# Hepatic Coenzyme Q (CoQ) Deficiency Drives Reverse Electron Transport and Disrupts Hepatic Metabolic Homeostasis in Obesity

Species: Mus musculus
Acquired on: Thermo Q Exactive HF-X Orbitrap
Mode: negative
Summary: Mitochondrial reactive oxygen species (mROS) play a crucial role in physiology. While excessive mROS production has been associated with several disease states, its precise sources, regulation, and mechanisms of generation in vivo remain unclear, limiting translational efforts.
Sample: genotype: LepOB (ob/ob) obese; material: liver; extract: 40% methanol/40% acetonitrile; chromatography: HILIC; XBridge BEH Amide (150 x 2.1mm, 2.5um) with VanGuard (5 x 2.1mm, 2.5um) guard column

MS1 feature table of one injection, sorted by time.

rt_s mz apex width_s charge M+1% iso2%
355 468.924 3.5e4 12 - - -
355 156.721 2.8e4 7 - - -
355 572.860 2.8e4 9 - - -
355 394.878 2.7e4 7 - - -
355 672.835 2.2e4 6 - - -
355 492.912 2.1e4 7 - - -
355 592.937 2.1e4 8 - - -
355 388.912 2.0e4 8 - - -
355 159.965 1.9e4 6 - - -
356 418.974 1.3e5 10 - - -
356 114.980 9.5e4 12 - - -
356 490.915 7.2e4 8 - - -
356 160.993 6.4e4 6 - - -
356 202.939 5.9e4 5 - - -
356 370.947 3.9e4 12 - - -
356 768.815 3.5e4 5 - - -
356 394.935 3.2e4 8 - - -
356 192.957 2.2e4 10 - - -
356 492.855 1.8e4 8 - - -
357 265.075 5.9e4 5 - - -
357 417.322 4.9e4 13 - - -
357 267.091 3.9e4 9 - - -
357 121.014 3.3e4 8 - - -
357 215.015 3.2e4 11 - - -
359 116.918 5.7e4 9 - - -
359 376.906 4.3e4 5 - - -
359 204.968 3.6e4 4 - - -
359 146.909 3.5e4 7 - - -
359 135.929 2.6e4 19 - - -
359 556.887 2.0e4 5 - - -
359 192.958 1.7e4 8 - - -
359 123.020 1.6e4 19 - - -
360 88.040 5.0e4 8 - - -
360 181.917 4.3e4 5 - - -
360 157.872 4.1e4 13 - - -
360 474.941 2.3e4 7 - - -
360 196.984 1.9e4 14 - - -
361 125.899 1.5e5 21 - - -
361 76.970 9.9e4 5 - - -
361 124.007 9.7e4 21 - - -
361 127.897 9.6e4 29 - - -
361 158.909 7.4e4 7 - - -
361 160.950 7.0e4 8 - - -
361 182.922 5.3e4 13 - - -
361 174.954 5.0e4 5 - - -
361 158.996 4.8e4 15 - - -
361 376.964 4.1e4 8 - - -
361 272.970 3.4e4 20 - - -
361 116.960 3.0e4 7 - - -
361 452.950 2.8e4 8 - - -
361 184.919 2.7e4 17 - - -
361 132.840 2.4e4 11 - - -
361 458.909 2.3e4 7 - - -
361 334.896 2.3e4 8 - - -
361 220.887 2.0e4 8 - - -
361 180.813 1.9e4 11 - - -
361 436.919 1.9e4 8 - - -
361 394.908 1.9e4 5 - - -
361 241.218 1.6e4 8 - - -
361 416.899 1.6e4 5 - - -
361 164.929 1.6e4 15 - - -
363 155.874 1.5e5 17 - - -
363 396.983 8.2e4 16 1 16 -
363 178.816 7.2e4 17 - - -
363 354.973 5.6e4 12 - - -
363 278.929 5.6e4 12 - - -
363 176.817 5.3e4 17 - - -
363 87.009 4.6e4 9 - - -
363 144.976 4.4e4 12 - - -
363 360.932 3.4e4 11 - - -
363 227.794 3.3e4 16 - - -
363 478.986 3.2e4 15 - - -
363 278.987 2.9e4 14 - - -
363 360.990 2.8e4 24 - - -
363 127.051 2.8e4 6 - - -
363 217.061 2.6e4 13 - - -
363 318.922 2.4e4 11 - - -
363 159.870 2.4e4 17 - - -
363 442.936 2.3e4 8 - - -
363 144.067 2.2e4 12 - - -
363 302.891 2.2e4 9 - - -
363 156.002 2.2e4 20 - - -
363 400.925 2.1e4 8 - - -
363 202.988 2.1e4 15 - - -
363 238.877 1.9e4 17 - - -
363 203.853 1.9e4 7 - - -
363 472.970 1.6e4 8 - - -
363 384.894 1.5e4 12 - - -
363 202.029 1.5e4 52 - - -
364 262.955 9.0e4 14 - - -
364 187.098 4.7e4 8 - - -
364 338.941 3.2e4 12 - - -
364 286.916 3.0e4 14 - - -
364 436.976 2.9e4 14 - - -
364 224.804 2.5e4 16 - - -
364 420.944 2.3e4 15 - - -
364 400.867 1.8e4 8 - - -
366 344.958 3.1e4 16 - - -
366 204.913 2.5e4 14 - - -
366 378.934 1.7e4 12 - - -
367 220.945 5.5e4 15 - - -
367 180.942 3.3e4 14 - - -
368 225.796 1.2e5 16 - - -
368 76.970 1.1e5 9 - - -
368 374.992 1.0e5 17 1 12 -
368 236.953 4.6e4 15 - - -
368 95.980 3.6e4 12 - - -
368 174.955 3.5e4 9 - - -
368 302.948 3.2e4 14 - - -
368 134.838 3.0e4 8 - - -
368 240.964 2.0e4 14 - - -
368 134.779 1.8e4 12 - - -
368 414.985 1.8e4 12 - - -
368 368.920 1.7e4 12 - - -
368 132.784 1.6e4 12 - - -
368 384.951 1.5e4 12 - - -
369 249.841 1.2e5 17 - - -
369 117.929 4.4e4 15 - - -
369 195.906 3.3e4 15 - - -
369 134.895 3.1e4 11 - - -
369 132.840 2.7e4 12 - - -
369 280.957 2.1e4 11 - - -
369 201.855 2.0e4 11 - - -
369 182.940 1.7e4 11 - - -
369 149.046 1.7e4 5 - - -
369 90.971 1.6e4 14 - - -
371 190.016 1.1e5 7 - - -
371 131.035 9.7e4 15 - - -
371 132.982 6.6e4 16 - - -
371 99.926 3.7e4 12 - - -
371 322.967 3.5e4 13 - - -
371 145.051 3.4e4 15 - - -
371 456.995 3.0e4 39 - - -
371 134.837 2.8e4 16 - - -
371 216.946 2.6e4 13 - - -
371 203.835 2.5e4 16 - - -
371 205.833 2.4e4 14 - - -
371 251.839 2.4e4 17 - - -
371 114.934 2.2e4 15 - - -
371 254.961 2.2e4 15 - - -
371 332.982 2.0e4 14 - - -
371 200.120 1.7e4 17 - - -
371 460.937 1.6e4 12 - - -
371 159.066 1.6e4 15 - - -
371 272.883 1.5e4 9 - - -
372 154.948 1.9e5 19 - - -
372 236.759 1.3e5 14 - - -
372 152.044 3.5e4 5 - - -
372 238.757 3.1e4 12 - - -
372 165.019 3.0e4 9 - - -
372 156.943 1.8e4 5 - - -
372 177.949 1.6e4 7 - - -
372 444.963 1.6e4 11 - - -
372 163.908 1.6e4 16 - - -
374 130.062 1.9e5 7 - - -
374 178.945 1.7e5 13 1 5 21
374 176.949 1.7e5 7 - - -
374 212.066 1.1e5 8 - - -
374 143.916 8.8e4 12 - - -
374 158.993 5.6e4 8 - - -
374 99.972 3.7e4 8 - - -
374 236.916 3.7e4 5 - - -
374 238.912 3.3e4 5 - - -
374 100.969 2.7e4 8 - - -
374 180.935 2.2e4 15 - - -
374 100.968 2.2e4 7 - - -
374 128.035 2.1e4 15 - - -
374 162.960 1.8e4 11 - - -
374 196.902 1.6e4 11 - - -
375 270.943 3.8e4 9 - - -
376 137.917 6.5e4 8 - - -
376 421.002 5.7e4 36 - - -
378 327.046 1.0e5 5 - - -
378 253.217 2.7e4 28 - - -
379 138.965 1.8e5 5 - - -
379 143.991 1.6e5 5 - - -
379 492.990 1.5e5 8 - - -
379 656.997 1.4e5 5 - - -
379 403.000 1.4e5 5 - - -
379 509.021 1.3e5 5 - - -
379 485.003 1.1e5 5 - - -
379 320.997 1.1e5 6 - - -
379 105.955 1.1e5 10 - - -
379 120.017 1.0e5 5 - - -
379 171.028 1.0e5 4 - - -
379 265.075 9.9e4 5 - - -
379 122.022 9.7e4 5 - - -
379 545.015 9.5e4 5 - - -
379 201.020 8.9e4 8 - - -
379 140.604 8.8e4 6 - - -
379 141.432 8.5e4 6 - - -
379 511.017 8.4e4 5 - - -
379 155.033 8.4e4 5 - - -
379 267.091 7.9e4 5 - - -
379 417.322 7.8e4 5 - - -
379 141.247 6.5e4 5 - - -
379 113.024 6.4e4 5 - - -
379 94.975 6.4e4 6 - - -
379 140.787 5.6e4 5 - - -
379 532.983 4.6e4 8 - - -
